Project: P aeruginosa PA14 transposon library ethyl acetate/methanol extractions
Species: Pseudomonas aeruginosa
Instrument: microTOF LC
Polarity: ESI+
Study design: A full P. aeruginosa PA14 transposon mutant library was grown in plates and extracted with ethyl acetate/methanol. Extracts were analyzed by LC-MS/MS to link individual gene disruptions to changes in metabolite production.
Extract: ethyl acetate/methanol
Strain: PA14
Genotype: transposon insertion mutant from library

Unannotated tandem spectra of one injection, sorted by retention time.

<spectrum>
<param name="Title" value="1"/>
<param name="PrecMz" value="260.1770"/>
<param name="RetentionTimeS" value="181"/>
<mz>120.086 130.068 146.061 147.068 159.070 172.079 175.065 186.092 188.075 258.162</mz>
<h>19.9 17.9 39.5 22.3 64.2 19.3 100.0 39.9 15.6 21.6</h>
</spectrum>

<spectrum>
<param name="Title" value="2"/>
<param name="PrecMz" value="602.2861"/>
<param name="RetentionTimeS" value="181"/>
<mz>167.083 215.088 217.135 218.142 229.161 243.086 245.131 257.092 263.148 340.137</mz>
<h>14.1 12.7 100.0 29.2 14.9 14.3 42.4 12.5 10.6 24.4</h>
</spectrum>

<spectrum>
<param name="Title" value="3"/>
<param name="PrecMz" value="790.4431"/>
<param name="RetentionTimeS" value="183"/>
<mz>136.078 155.082 229.158 230.161 233.130 261.127 286.178 383.231 384.232 530.294</mz>
<h>22.1 16.6 58.4 10.3 15.9 15.5 19.9 100.0 20.9 15.8</h>
</spectrum>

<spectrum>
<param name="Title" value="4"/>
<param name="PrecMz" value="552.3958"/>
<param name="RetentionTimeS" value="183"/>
<mz>70.066 183.153 211.147 212.151 229.158 230.165 306.225 324.235 342.238 439.283</mz>
<h>4.4 27.5 61.2 11.4 100.0 5.9 3.4 12.3 3.7 3.8</h>
</spectrum>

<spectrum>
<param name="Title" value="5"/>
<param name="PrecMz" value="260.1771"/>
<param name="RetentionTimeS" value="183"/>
<mz>146.061 147.067 159.072 162.057 172.077 175.064 176.070 186.092 188.070 189.087</mz>
<h>19.3 19.0 92.7 23.2 14.8 100.0 32.5 36.4 13.8 10.2</h>
</spectrum>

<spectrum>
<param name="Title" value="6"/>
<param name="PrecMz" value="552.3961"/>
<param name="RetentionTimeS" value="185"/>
<mz>86.098 183.150 211.146 212.153 229.157 230.160 306.216 324.231 342.238 439.286</mz>
<h>3.8 32.5 49.7 10.3 100.0 14.5 3.1 5.4 4.7 4.3</h>
</spectrum>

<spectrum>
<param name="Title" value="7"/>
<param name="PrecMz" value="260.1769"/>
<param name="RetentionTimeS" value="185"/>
<mz>128.050 130.063 147.072 158.062 159.070 162.058 175.064 176.070 186.090 188.070</mz>
<h>9.1 13.7 38.4 16.1 37.6 16.7 100.0 23.1 15.6 18.8</h>
</spectrum>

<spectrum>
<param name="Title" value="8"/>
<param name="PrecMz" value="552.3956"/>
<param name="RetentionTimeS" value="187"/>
<mz>86.100 183.153 211.145 212.150 229.157 230.159 306.217 324.235 336.899 342.238</mz>
<h>5.9 31.3 38.2 9.4 100.0 8.9 6.0 6.3 4.4 7.8</h>
</spectrum>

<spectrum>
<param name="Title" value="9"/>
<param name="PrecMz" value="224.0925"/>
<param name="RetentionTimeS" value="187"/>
<mz>152.050 153.047 170.065 179.063 180.065 181.073 196.090 197.076 207.057 208.063</mz>
<h>9.2 6.4 2.9 100.0 17.2 7.0 3.6 7.6 35.6 5.7</h>
</spectrum>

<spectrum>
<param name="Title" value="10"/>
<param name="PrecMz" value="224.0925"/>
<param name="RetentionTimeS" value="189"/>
<mz>84.961 146.061 153.044 179.064 180.066 181.081 182.084 196.087 207.059 208.059</mz>
<h>4.2 4.4 6.1 100.0 21.5 10.7 5.4 12.3 37.7 4.6</h>
</spectrum>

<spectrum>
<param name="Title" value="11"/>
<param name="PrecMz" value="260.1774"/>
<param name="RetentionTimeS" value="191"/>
<mz>146.065 147.071 158.060 159.071 162.059 175.066 176.074 186.095 188.072 189.084</mz>
<h>17.0 14.4 11.9 36.1 15.9 100.0 17.1 35.9 13.8 11.5</h>
</spectrum>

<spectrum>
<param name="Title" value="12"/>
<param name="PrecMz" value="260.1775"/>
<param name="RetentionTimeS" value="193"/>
<mz>147.072 158.061 159.071 160.071 162.055 172.079 175.066 176.072 188.074 242.158</mz>
<h>16.8 20.1 61.8 12.9 15.1 34.9 100.0 27.6 12.5 11.6</h>
</spectrum>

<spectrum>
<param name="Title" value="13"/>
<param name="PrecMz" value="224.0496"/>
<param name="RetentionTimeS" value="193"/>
<mz>116.049 120.049 121.052 154.040 178.035 179.064 180.061 183.074 207.059 222.017</mz>
<h>13.2 13.5 9.2 11.1 47.1 100.0 47.7 10.8 61.5 9.8</h>
</spectrum>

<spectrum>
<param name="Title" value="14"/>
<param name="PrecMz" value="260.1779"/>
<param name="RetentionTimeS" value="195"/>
<mz>145.054 146.061 147.069 159.070 162.055 172.082 175.066 176.067 186.089 188.072</mz>
<h>12.3 12.0 19.2 71.8 15.1 26.2 100.0 16.8 13.5 12.4</h>
</spectrum>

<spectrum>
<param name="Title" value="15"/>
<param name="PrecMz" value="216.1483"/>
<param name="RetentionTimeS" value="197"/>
<mz>105.068 144.050 158.065 159.072 160.076 172.081 173.080 177.045 196.096</mz>
<h>4.8 5.2 5.2 100.0 16.4 14.8 10.0 7.5 5.2</h>
</spectrum>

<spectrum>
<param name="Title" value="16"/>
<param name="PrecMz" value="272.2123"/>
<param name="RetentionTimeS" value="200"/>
<mz>118.055 159.073 168.078 172.074 183.074 184.078 185.079 186.087 198.091 270.185</mz>
<h>17.8 87.3 26.4 47.2 25.4 95.0 29.4 23.3 20.8 100.0</h>
</spectrum>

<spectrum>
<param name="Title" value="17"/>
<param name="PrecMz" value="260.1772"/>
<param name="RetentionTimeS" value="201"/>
<mz>146.064 147.069 158.060 159.071 162.059 175.066 176.070 186.091 188.073 189.080</mz>
<h>10.7 23.3 19.3 61.6 13.7 100.0 19.2 20.0 16.1 12.8</h>
</spectrum>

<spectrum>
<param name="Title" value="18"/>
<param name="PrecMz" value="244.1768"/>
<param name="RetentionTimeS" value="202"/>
<mz>146.061 155.069 158.004 158.068 159.071 172.079 184.076 185.084 210.100 242.151</mz>
<h>9.7 10.2 9.9 13.1 100.0 18.8 29.5 17.6 16.8 15.1</h>
</spectrum>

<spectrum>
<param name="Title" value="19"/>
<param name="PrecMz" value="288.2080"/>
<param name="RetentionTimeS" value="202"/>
<mz>120.044 158.062 159.066 175.067 176.070 185.080 186.054 198.088 270.181 286.177</mz>
<h>25.3 22.5 24.2 100.0 35.9 37.1 38.7 45.5 41.0 58.4</h>
</spectrum>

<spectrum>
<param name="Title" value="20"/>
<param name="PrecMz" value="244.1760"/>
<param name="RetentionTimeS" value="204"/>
<mz>130.107 159.071 172.074 173.123 174.058 179.060 186.059 211.090 216.111 242.158</mz>
<h>18.1 100.0 74.1 20.5 21.1 21.1 19.3 29.5 18.7 20.5</h>
</spectrum>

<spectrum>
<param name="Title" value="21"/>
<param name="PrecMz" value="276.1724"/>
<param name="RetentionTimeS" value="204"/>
<mz>147.067 159.072 175.065 186.063 188.069 202.089 258.149 259.156 274.185 276.169</mz>
<h>15.8 32.6 100.0 15.6 18.7 23.6 96.2 36.9 42.9 15.3</h>
</spectrum>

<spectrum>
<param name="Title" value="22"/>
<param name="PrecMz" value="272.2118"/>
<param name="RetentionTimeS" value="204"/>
<mz>143.049 159.071 161.078 172.076 175.070 184.080 185.086 186.096 199.097 270.185</mz>
<h>11.7 100.0 17.3 34.9 16.9 53.1 28.0 16.0 13.0 37.1</h>
</spectrum>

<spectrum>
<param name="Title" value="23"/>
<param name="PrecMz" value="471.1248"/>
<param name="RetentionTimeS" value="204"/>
<mz>168.070 176.079 212.082 233.130 246.151 247.053 247.164 248.053 249.052 362.691</mz>
<h>8.0 7.3 7.3 10.8 7.3 100.0 8.5 10.0 12.5 8.0</h>
</spectrum>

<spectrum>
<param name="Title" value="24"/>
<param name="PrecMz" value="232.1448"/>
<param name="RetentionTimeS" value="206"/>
<mz>143.072 144.049 158.058 159.070 162.058 172.075 175.064 176.075 186.092 187.094</mz>
<h>8.0 7.8 13.9 100.0 18.7 33.1 34.0 13.0 40.7 8.9</h>
</spectrum>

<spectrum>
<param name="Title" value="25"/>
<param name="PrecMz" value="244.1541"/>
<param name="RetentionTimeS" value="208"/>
<mz>158.063 159.070 160.076 162.057 172.076 175.064 185.086 188.073 198.100 212.107</mz>
<h>32.9 100.0 13.6 33.1 66.9 27.1 13.4 17.3 18.2 13.0</h>
</spectrum>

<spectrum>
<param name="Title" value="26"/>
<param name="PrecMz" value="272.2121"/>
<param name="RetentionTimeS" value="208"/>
<mz>159.069 172.079 174.080 175.063 179.111 184.076 185.084 186.088 188.085 270.189</mz>
<h>100.0 22.0 8.8 24.5 7.4 57.1 22.7 20.5 8.1 58.2</h>
</spectrum>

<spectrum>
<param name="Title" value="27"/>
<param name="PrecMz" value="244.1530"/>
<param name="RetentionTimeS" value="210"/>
<mz>130.071 159.070 162.056 172.079 173.086 175.064 184.080 188.075 198.086 242.157</mz>
<h>23.7 100.0 16.5 36.5 19.4 36.2 27.3 18.8 20.1 16.5</h>
</spectrum>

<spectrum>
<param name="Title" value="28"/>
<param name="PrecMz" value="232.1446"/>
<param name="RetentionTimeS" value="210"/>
<mz>69.016 130.063 135.083 146.064 147.070 175.065 176.072 188.076 189.081 230.085</mz>
<h>6.8 10.0 5.2 21.3 30.7 100.0 22.9 14.4 17.8 6.9</h>
</spectrum>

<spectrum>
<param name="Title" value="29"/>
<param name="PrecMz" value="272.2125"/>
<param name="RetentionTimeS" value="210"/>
<mz>146.069 159.071 172.079 173.082 175.067 184.080 185.083 186.084 188.081 270.190</mz>
<h>12.5 100.0 24.1 15.6 28.1 58.1 45.4 19.8 15.4 78.6</h>
</spectrum>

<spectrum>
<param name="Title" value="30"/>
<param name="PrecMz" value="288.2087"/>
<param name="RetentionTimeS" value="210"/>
<mz>158.060 159.070 162.058 172.078 175.063 188.072 198.098 270.189 271.191 286.180</mz>
<h>37.2 100.0 18.9 28.8 25.8 25.6 31.8 51.6 22.6 70.9</h>
</spectrum>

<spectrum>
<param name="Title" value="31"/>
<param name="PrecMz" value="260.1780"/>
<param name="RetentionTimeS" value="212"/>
<mz>146.061 147.070 158.061 159.070 162.059 172.075 175.066 176.069 186.093 188.072</mz>
<h>23.8 20.5 9.1 66.3 25.3 24.8 100.0 27.4 24.1 20.9</h>
</spectrum>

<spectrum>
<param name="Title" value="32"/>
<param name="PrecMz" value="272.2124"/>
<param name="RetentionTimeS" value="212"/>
<mz>159.070 168.078 171.066 172.073 173.085 175.064 184.078 185.082 186.092 270.190</mz>
<h>100.0 12.0 14.3 37.8 20.5 18.4 58.8 25.3 18.0 81.1</h>
</spectrum>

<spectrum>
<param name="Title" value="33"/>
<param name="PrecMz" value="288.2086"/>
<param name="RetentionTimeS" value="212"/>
<mz>158.062 159.072 162.052 172.080 175.065 184.078 198.094 211.090 270.189 286.182</mz>
<h>22.1 71.2 20.0 35.5 44.9 65.8 65.5 28.5 53.6 100.0</h>
</spectrum>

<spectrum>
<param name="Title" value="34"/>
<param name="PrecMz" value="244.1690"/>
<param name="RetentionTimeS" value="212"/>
<mz>156.087 158.068 159.069 171.066 172.078 173.090 174.055 184.076 185.087 244.171</mz>
<h>7.9 14.9 40.9 7.7 24.8 7.5 7.5 73.9 12.2 100.0</h>
</spectrum>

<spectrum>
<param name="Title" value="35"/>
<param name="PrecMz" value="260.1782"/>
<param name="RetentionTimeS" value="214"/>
<mz>146.063 147.071 159.070 160.074 162.059 172.077 175.066 186.088 188.073 258.151</mz>
<h>16.2 12.8 55.0 9.9 14.6 24.2 100.0 16.3 22.2 10.2</h>
</spectrum>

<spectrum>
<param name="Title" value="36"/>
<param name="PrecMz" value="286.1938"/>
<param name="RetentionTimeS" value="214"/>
<mz>159.069 162.056 172.078 175.061 183.072 184.075 185.086 186.070 198.091 270.187</mz>
<h>85.6 47.5 31.2 63.9 42.6 69.8 65.8 54.0 62.4 100.0</h>
</spectrum>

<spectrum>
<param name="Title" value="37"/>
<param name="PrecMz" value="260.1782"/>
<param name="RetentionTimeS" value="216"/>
<mz>147.073 158.064 159.070 172.079 175.067 176.071 184.078 186.090 188.074 258.153</mz>
<h>31.1 14.8 56.6 16.3 100.0 30.0 13.0 27.0 20.3 12.6</h>
</spectrum>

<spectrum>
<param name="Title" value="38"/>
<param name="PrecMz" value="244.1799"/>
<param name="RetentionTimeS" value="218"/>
<mz>130.065 146.063 159.070 172.078 174.056 175.066 184.076 185.087 189.084 242.160</mz>
<h>7.3 8.6 100.0 24.9 6.6 13.7 20.4 7.5 6.1 18.1</h>
</spectrum>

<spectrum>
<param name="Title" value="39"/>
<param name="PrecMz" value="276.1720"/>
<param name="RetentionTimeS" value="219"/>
<mz>121.031 159.072 161.079 175.064 177.067 188.070 200.097 202.103 274.184 276.170</mz>
<h>10.1 30.4 12.5 75.0 11.7 25.8 10.1 13.0 100.0 14.4</h>
</spectrum>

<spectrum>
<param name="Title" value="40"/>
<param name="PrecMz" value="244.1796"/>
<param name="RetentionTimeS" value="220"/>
<mz>146.064 159.071 160.071 162.057 172.080 175.062 184.078 185.085 186.091 242.155</mz>
<h>7.5 100.0 12.3 7.9 33.7 15.7 15.9 14.5 8.2 17.3</h>
</spectrum>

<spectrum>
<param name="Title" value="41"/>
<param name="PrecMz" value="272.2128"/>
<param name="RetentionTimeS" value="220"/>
<mz>159.069 160.073 168.085 172.080 173.085 175.065 184.077 185.084 186.092 270.188</mz>
<h>89.5 13.2 24.3 54.6 18.6 22.2 100.0 44.4 31.1 89.7</h>
</spectrum>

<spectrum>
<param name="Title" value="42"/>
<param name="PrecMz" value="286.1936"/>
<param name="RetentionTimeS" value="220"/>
<mz>146.063 159.071 162.059 172.081 183.065 184.076 186.058 196.078 198.091 270.187</mz>
<h>26.2 100.0 27.8 32.4 19.0 57.8 64.0 20.2 59.3 51.4</h>
</spectrum>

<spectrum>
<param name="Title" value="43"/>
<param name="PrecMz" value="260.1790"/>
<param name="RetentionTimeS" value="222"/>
<mz>147.070 158.062 159.070 162.057 172.080 173.082 175.067 176.072 186.091 188.074</mz>
<h>21.2 18.6 73.7 16.6 23.6 7.7 100.0 8.0 26.1 10.3</h>
</spectrum>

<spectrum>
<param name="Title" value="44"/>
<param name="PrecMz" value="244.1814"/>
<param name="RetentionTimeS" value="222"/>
<mz>158.065 159.070 160.072 172.077 173.085 175.066 184.078 185.083 186.084 242.154</mz>
<h>6.9 100.0 13.4 31.6 8.0 8.2 12.4 9.8 7.7 8.3</h>
</spectrum>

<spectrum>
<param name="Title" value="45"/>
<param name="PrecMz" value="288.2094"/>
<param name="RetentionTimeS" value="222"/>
<mz>146.063 158.061 159.071 172.080 174.055 175.067 184.077 198.097 270.186 286.183</mz>
<h>20.9 29.6 100.0 44.7 20.2 31.9 49.3 33.2 56.7 81.4</h>
</spectrum>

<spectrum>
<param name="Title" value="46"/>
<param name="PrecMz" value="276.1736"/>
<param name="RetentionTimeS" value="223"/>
<mz>159.071 174.055 175.065 177.070 188.073 202.092 204.102 216.101 273.211 274.184</mz>
<h>18.4 13.2 94.0 12.2 12.7 9.7 13.2 15.9 27.0 100.0</h>
</spectrum>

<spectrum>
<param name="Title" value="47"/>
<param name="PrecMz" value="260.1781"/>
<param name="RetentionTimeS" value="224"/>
<mz>146.063 147.070 158.063 159.071 162.057 172.078 175.066 176.072 186.091 188.073</mz>
<h>12.7 19.9 17.1 100.0 19.9 41.4 84.4 17.4 32.8 17.6</h>
</spectrum>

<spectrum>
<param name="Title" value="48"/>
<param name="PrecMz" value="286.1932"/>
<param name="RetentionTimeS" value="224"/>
<mz>158.069 159.070 160.078 172.076 175.066 183.075 184.078 186.081 198.096 270.188</mz>
<h>17.5 100.0 21.1 32.7 38.4 18.2 19.3 24.8 41.5 26.4</h>
</spectrum>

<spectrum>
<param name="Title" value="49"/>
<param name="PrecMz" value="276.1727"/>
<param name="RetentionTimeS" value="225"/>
<mz>132.048 147.069 159.068 160.074 162.058 175.066 176.067 188.071 273.199 274.187</mz>
<h>10.7 11.0 16.5 17.6 14.5 100.0 23.7 15.0 18.5 100.0</h>
</spectrum>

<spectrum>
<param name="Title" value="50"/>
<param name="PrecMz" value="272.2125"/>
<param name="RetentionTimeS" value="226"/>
<mz>159.070 160.076 172.078 175.065 184.079 185.084 186.088 188.075 198.096 270.189</mz>
<h>88.2 24.9 59.6 21.4 69.3 40.4 13.5 9.4 10.4 100.0</h>
</spectrum>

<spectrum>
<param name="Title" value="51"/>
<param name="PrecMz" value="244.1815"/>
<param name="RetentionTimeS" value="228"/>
<mz>159.070 160.074 172.077 173.083 174.081 175.063 184.076 185.081 186.082 242.152</mz>
<h>100.0 11.1 28.9 8.5 6.2 10.3 14.4 6.8 6.0 6.8</h>
</spectrum>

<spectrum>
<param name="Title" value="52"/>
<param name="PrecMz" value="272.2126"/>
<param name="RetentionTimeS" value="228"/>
<mz>159.070 160.072 168.084 172.076 173.083 175.066 184.078 185.084 186.092 270.186</mz>
<h>100.0 14.5 12.3 58.6 15.1 11.6 57.8 26.3 10.9 72.2</h>
</spectrum>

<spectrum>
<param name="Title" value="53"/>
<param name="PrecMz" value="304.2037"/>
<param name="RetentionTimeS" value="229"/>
<mz>144.064 159.074 175.067 176.070 184.073 188.066 200.069 261.155 286.181 287.189</mz>
<h>6.9 12.0 9.3 9.1 10.0 14.8 7.0 7.4 100.0 18.9</h>
</spectrum>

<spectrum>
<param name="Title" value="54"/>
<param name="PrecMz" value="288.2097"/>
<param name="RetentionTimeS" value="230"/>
<mz>159.070 160.076 162.057 172.077 175.063 184.079 198.092 270.186 271.191 286.181</mz>
<h>91.0 25.8 13.4 29.6 25.7 20.1 27.9 100.0 20.1 35.5</h>
</spectrum>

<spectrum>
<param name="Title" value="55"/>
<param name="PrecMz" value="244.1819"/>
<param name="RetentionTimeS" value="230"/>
<mz>147.069 159.070 160.075 172.077 173.083 175.068 184.077 185.083 186.088 242.153</mz>
<h>6.5 100.0 8.0 38.9 22.3 12.2 15.4 9.5 6.8 20.7</h>
</spectrum>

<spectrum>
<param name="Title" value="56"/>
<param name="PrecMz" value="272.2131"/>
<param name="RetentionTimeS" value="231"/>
<mz>159.070 160.075 168.082 172.077 173.080 175.063 184.078 185.083 186.089 270.186</mz>
<h>98.6 20.6 10.7 67.8 11.3 9.8 80.0 47.4 15.4 100.0</h>
</spectrum>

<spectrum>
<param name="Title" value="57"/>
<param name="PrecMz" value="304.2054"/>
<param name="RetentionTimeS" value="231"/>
<mz>174.059 175.064 176.070 186.062 199.095 202.084 284.164 286.182 287.187 302.179</mz>
<h>12.3 23.6 14.0 30.1 13.7 12.1 12.3 100.0 27.4 13.4</h>
</spectrum>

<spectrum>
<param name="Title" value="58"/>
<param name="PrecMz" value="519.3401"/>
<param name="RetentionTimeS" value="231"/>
<mz>159.070 162.059 174.055 211.145 258.152 259.151 260.167 261.170 262.171 288.200</mz>
<h>3.4 2.5 2.3 2.4 19.1 4.7 100.0 20.1 4.0 2.4</h>
</spectrum>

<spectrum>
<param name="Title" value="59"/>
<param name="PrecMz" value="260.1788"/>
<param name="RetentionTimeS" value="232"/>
<mz>147.071 158.063 159.071 162.057 172.078 175.066 184.077 186.093 188.075 198.093</mz>
<h>19.0 14.5 82.7 20.7 25.6 100.0 14.4 29.9 14.5 20.1</h>
</spectrum>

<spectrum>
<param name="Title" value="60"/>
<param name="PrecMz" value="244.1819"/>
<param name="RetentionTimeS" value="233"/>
<mz>159.072 168.086 172.078 173.086 175.067 184.078 185.085 186.078 188.074 242.158</mz>
<h>100.0 5.2 43.8 9.5 21.1 34.4 11.0 4.7 6.3 21.6</h>
</spectrum>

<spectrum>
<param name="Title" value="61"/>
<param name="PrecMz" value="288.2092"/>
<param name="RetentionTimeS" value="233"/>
<mz>159.069 160.075 162.055 172.077 175.062 176.073 184.078 186.066 198.091 286.181</mz>
<h>60.8 15.9 16.0 52.1 36.2 14.6 26.9 14.7 49.8 100.0</h>
</spectrum>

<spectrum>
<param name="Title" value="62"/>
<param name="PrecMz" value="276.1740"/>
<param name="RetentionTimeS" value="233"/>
<mz>144.042 147.070 148.086 175.069 176.069 178.055 188.068 258.177 273.209 274.183</mz>
<h>8.7 22.9 8.9 45.0 20.3 22.5 30.5 7.8 25.6 100.0</h>
</spectrum>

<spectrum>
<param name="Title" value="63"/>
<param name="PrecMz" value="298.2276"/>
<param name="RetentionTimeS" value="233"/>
<mz>116.055 159.073 160.071 172.081 173.077 184.080 186.092 187.097 200.106 212.073</mz>
<h>30.7 100.0 67.3 81.2 61.4 31.7 28.7 33.6 47.5 30.7</h>
</spectrum>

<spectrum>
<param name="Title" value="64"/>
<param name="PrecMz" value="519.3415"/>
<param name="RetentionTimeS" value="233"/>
<mz>159.068 172.076 199.097 244.187 258.153 259.154 260.167 261.167 369.080 377.379</mz>
<h>2.8 4.7 3.5 2.8 24.8 2.7 100.0 20.7 2.2 2.9</h>
</spectrum>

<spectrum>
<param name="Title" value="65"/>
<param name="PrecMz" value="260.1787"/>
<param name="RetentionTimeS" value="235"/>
<mz>146.062 147.071 158.063 159.071 162.057 172.078 175.066 176.069 186.091 188.073</mz>
<h>15.8 18.0 10.3 75.5 13.2 21.4 100.0 15.7 21.9 16.9</h>
</spectrum>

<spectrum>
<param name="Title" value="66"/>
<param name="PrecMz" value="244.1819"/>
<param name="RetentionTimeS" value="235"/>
<mz>159.070 160.073 168.083 172.079 173.083 175.063 184.079 185.085 186.089 242.158</mz>
<h>100.0 17.9 7.5 38.6 9.0 5.9 70.7 37.7 14.2 56.1</h>
</spectrum>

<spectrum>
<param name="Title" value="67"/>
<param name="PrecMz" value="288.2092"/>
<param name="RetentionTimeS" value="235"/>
<mz>159.070 160.076 162.059 172.076 175.065 184.080 186.081 188.074 198.092 286.185</mz>
<h>82.4 21.4 18.3 22.4 94.2 28.0 18.4 21.7 31.9 100.0</h>
</spectrum>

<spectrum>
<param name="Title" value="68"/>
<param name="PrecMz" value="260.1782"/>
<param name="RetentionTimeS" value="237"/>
<mz>146.062 147.071 158.064 159.070 162.057 172.078 175.066 176.070 186.091 188.075</mz>
<h>12.1 13.6 7.0 45.6 11.5 14.8 100.0 13.7 13.4 19.9</h>
</spectrum>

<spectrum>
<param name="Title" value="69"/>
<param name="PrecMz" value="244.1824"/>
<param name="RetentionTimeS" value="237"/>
<mz>130.069 158.066 159.072 160.074 172.079 173.086 186.070</mz>
<h>2.2 3.9 100.0 10.8 37.8 6.1 2.0</h>
</spectrum>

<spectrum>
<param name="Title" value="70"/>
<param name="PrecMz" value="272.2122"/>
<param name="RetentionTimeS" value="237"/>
<mz>158.060 159.071 160.072 172.079 173.082 175.066 184.079 185.086 186.090 270.187</mz>
<h>7.4 84.7 11.9 51.8 12.8 10.3 72.6 39.4 18.4 100.0</h>
</spectrum>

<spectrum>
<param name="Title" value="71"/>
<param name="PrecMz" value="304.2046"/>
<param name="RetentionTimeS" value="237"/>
<mz>159.070 175.066 176.073 184.081 188.071 198.085 199.098 214.083 286.182 287.188</mz>
<h>25.0 9.9 8.4 9.6 6.0 6.5 6.1 6.0 100.0 14.7</h>
</spectrum>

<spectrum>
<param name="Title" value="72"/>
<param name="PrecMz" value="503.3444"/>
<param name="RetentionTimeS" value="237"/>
<mz>159.071 171.133 172.077 244.173 245.175 246.174 247.186 249.939 260.166 261.160</mz>
<h>4.1 3.4 3.3 100.0 14.9 3.7 3.3 2.4 37.4 7.3</h>
</spectrum>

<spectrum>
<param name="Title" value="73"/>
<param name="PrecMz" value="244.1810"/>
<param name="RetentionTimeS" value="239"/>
<mz>158.063 159.071 160.076 172.079 173.083 175.061 186.060 189.135 202.092 242.151</mz>
<h>5.1 100.0 9.8 34.9 18.3 4.3 12.1 3.9 5.0 6.5</h>
</spectrum>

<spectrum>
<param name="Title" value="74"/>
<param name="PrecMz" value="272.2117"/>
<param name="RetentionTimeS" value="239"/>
<mz>159.070 160.076 168.083 172.078 173.084 184.078 185.084 186.088 198.092 270.187</mz>
<h>95.0 15.9 6.3 45.0 7.2 58.4 32.6 7.8 10.6 100.0</h>
</spectrum>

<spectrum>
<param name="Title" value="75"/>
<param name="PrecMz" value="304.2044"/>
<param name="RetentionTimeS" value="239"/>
<mz>158.060 159.069 162.058 174.056 175.064 176.071 184.078 198.093 286.183 287.186</mz>
<h>9.9 12.4 5.5 6.5 6.3 10.8 10.6 16.9 100.0 31.8</h>
</spectrum>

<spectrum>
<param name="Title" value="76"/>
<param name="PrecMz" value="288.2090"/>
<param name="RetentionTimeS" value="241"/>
<mz>147.072 159.071 160.075 162.058 172.082 175.064 184.077 188.072 198.095 286.187</mz>
<h>19.9 100.0 12.7 29.1 16.8 61.6 53.5 15.4 28.8 67.3</h>
</spectrum>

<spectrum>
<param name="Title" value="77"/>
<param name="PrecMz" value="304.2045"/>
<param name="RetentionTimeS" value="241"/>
<mz>132.044 146.062 162.060 174.059 175.066 186.058 188.075 200.072 286.184 287.188</mz>
<h>5.5 21.5 4.8 6.0 29.5 10.8 12.2 6.6 100.0 17.3</h>
</spectrum>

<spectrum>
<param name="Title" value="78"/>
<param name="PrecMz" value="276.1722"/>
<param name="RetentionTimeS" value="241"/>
<mz>146.059 159.070 172.079 175.066 176.070 178.053 188.079 202.085 273.201 274.182</mz>
<h>14.5 44.5 28.0 97.6 10.9 12.4 10.7 11.0 23.6 100.0</h>
</spectrum>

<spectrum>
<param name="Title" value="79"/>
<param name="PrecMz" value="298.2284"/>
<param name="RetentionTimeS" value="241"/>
<mz>158.060 159.070 160.076 172.077 173.082 176.063 186.101 213.114 238.013 296.203</mz>
<h>17.6 100.0 71.7 95.6 21.4 20.1 17.0 17.6 20.1 27.1</h>
</spectrum>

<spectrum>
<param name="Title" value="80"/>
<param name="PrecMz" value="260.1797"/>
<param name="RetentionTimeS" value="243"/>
<mz>146.062 147.070 158.063 159.071 162.058 172.078 175.066 176.070 186.092 188.073</mz>
<h>12.7 18.7 8.2 69.5 15.3 17.2 100.0 14.2 23.5 15.1</h>
</spectrum>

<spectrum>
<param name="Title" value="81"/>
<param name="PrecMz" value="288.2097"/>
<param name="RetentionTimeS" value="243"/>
<mz>159.071 160.077 172.079 175.063 183.069 184.077 186.080 188.073 198.094 286.182</mz>
<h>79.6 17.0 18.7 51.3 13.7 17.6 20.3 29.7 30.3 100.0</h>
</spectrum>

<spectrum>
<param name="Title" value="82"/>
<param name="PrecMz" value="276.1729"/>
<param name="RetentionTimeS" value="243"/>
<mz>146.065 147.073 159.072 172.076 175.065 176.068 188.074 202.091 273.210 274.185</mz>
<h>14.3 25.5 13.4 8.9 100.0 7.5 40.2 13.4 13.3 74.0</h>
</spectrum>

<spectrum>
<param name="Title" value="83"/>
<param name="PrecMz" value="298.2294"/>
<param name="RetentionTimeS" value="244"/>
<mz>104.051 124.036 157.092 159.069 172.078 174.086 188.073 210.091 212.101 235.218</mz>
<h>16.0 15.5 12.3 74.9 100.0 17.3 13.2 17.8 25.6 21.0</h>
</spectrum>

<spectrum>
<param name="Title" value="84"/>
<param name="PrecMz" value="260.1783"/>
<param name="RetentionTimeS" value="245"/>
<mz>146.063 147.070 159.071 172.078 175.066 176.069 186.061 188.073 189.079 258.160</mz>
<h>11.5 21.8 4.3 4.0 100.0 12.0 3.8 18.1 6.8 4.4</h>
</spectrum>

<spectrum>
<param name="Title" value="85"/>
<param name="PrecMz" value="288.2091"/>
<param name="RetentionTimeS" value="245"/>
<mz>158.064 159.069 162.058 172.077 175.066 176.070 184.079 188.072 198.092 286.183</mz>
<h>13.1 73.2 21.5 21.3 79.6 10.8 24.2 16.0 25.8 100.0</h>
</spectrum>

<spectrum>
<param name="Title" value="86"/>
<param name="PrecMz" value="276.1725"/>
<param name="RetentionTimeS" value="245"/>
<mz>146.059 147.068 159.072 175.066 176.068 186.093 188.072 202.086 273.206 274.183</mz>
<h>9.5 10.1 36.5 62.0 13.9 10.4 14.8 13.0 8.8 100.0</h>
</spectrum>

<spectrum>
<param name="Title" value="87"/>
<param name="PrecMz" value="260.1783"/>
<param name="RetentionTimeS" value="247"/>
<mz>146.062 147.070 159.070 175.066 176.069 186.059 188.073 189.078 258.174</mz>
<h>12.4 15.2 3.5 100.0 12.1 6.2 17.9 4.7 3.0</h>
</spectrum>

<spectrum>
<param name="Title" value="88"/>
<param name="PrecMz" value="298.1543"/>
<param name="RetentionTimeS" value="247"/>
<mz>147.064 159.068 160.074 172.080 173.083 174.055 185.089 200.112 210.098 296.200</mz>
<h>15.7 68.6 24.0 100.0 37.6 18.8 23.6 15.7 28.8 41.9</h>
</spectrum>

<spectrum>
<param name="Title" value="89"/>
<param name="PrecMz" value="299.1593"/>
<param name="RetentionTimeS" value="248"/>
<mz>93.052 146.084 158.060 159.071 160.079 172.079 173.082 185.070 188.066 297.199</mz>
<h>14.2 14.6 24.5 69.7 21.5 100.0 36.5 12.8 16.1 12.4</h>
</spectrum>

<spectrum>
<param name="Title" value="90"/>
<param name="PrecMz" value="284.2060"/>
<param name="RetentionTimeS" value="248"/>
<mz>158.063 159.069 162.058 172.077 175.063 184.078 186.058 188.073 198.093 212.105</mz>
<h>30.4 32.8 26.0 55.3 33.8 58.6 47.9 34.3 100.0 20.5</h>
</spectrum>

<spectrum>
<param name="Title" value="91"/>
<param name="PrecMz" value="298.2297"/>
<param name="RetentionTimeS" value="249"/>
<mz>159.072 160.072 172.077 172.211 173.083 184.076 196.087 200.100 228.137 296.201</mz>
<h>46.5 18.5 100.0 8.6 34.3 21.5 12.7 8.6 10.6 15.0</h>
</spectrum>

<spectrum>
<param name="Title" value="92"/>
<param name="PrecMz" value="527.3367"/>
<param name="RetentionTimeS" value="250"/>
<mz>159.064 185.091 260.171 270.190 271.194 272.200 275.183 357.198 381.259 382.269</mz>
<h>5.5 8.1 11.8 100.0 10.8 30.5 5.6 9.0 6.7 6.9</h>
</spectrum>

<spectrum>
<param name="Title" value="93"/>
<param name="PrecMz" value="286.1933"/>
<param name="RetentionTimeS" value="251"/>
<mz>158.063 159.070 162.059 172.079 175.064 183.073 184.076 186.070 188.069 198.096</mz>
<h>32.2 100.0 51.8 40.4 57.7 31.5 78.9 28.7 30.3 69.2</h>
</spectrum>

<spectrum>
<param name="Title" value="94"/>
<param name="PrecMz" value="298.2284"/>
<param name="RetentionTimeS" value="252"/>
<mz>115.055 145.054 159.070 160.076 172.077 173.085 175.058 198.095 215.157 296.202</mz>
<h>15.8 14.0 100.0 50.9 94.6 28.4 28.4 43.7 14.4 50.0</h>
</spectrum>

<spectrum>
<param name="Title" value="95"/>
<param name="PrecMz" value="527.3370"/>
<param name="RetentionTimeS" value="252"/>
<mz>185.092 186.097 211.131 260.169 270.188 271.190 272.202 273.206 357.196 381.257</mz>
<h>7.2 5.4 6.1 8.3 100.0 12.7 28.5 3.8 7.7 5.4</h>
</spectrum>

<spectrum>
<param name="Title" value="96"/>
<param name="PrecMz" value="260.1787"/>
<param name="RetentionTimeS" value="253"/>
<mz>146.063 147.071 159.070 174.059 175.067 176.070 186.058 188.073 189.079 258.180</mz>
<h>12.3 19.0 3.2 2.3 100.0 10.4 3.9 15.7 4.0 3.7</h>
</spectrum>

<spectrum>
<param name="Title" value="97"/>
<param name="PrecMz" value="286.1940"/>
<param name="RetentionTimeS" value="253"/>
<mz>158.062 159.071 162.058 172.079 175.065 183.070 184.079 186.066 188.074 198.094</mz>
<h>27.2 90.9 35.5 38.7 54.8 29.6 60.2 30.6 28.3 100.0</h>
</spectrum>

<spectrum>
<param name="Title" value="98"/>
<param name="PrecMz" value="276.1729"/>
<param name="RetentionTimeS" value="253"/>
<mz>146.064 147.070 159.070 175.065 176.070 186.090 188.073 189.080 202.089 274.187</mz>
<h>9.5 13.0 20.4 100.0 9.4 10.8 26.8 11.4 15.2 92.7</h>
</spectrum>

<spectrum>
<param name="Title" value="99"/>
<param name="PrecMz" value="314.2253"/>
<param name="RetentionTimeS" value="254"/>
<mz>158.058 159.071 160.072 172.076 175.065 176.074 184.079 185.090 196.075 296.205</mz>
<h>31.3 100.0 34.7 63.9 40.3 31.3 41.0 29.2 31.3 38.9</h>
</spectrum>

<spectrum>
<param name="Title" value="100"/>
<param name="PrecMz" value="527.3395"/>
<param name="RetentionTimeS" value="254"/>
<mz>211.135 256.174 258.185 260.169 268.166 270.190 271.188 272.207 288.199 357.191</mz>
<h>12.2 18.4 10.5 17.2 9.9 100.0 15.0 16.0 9.8 8.4</h>
</spectrum>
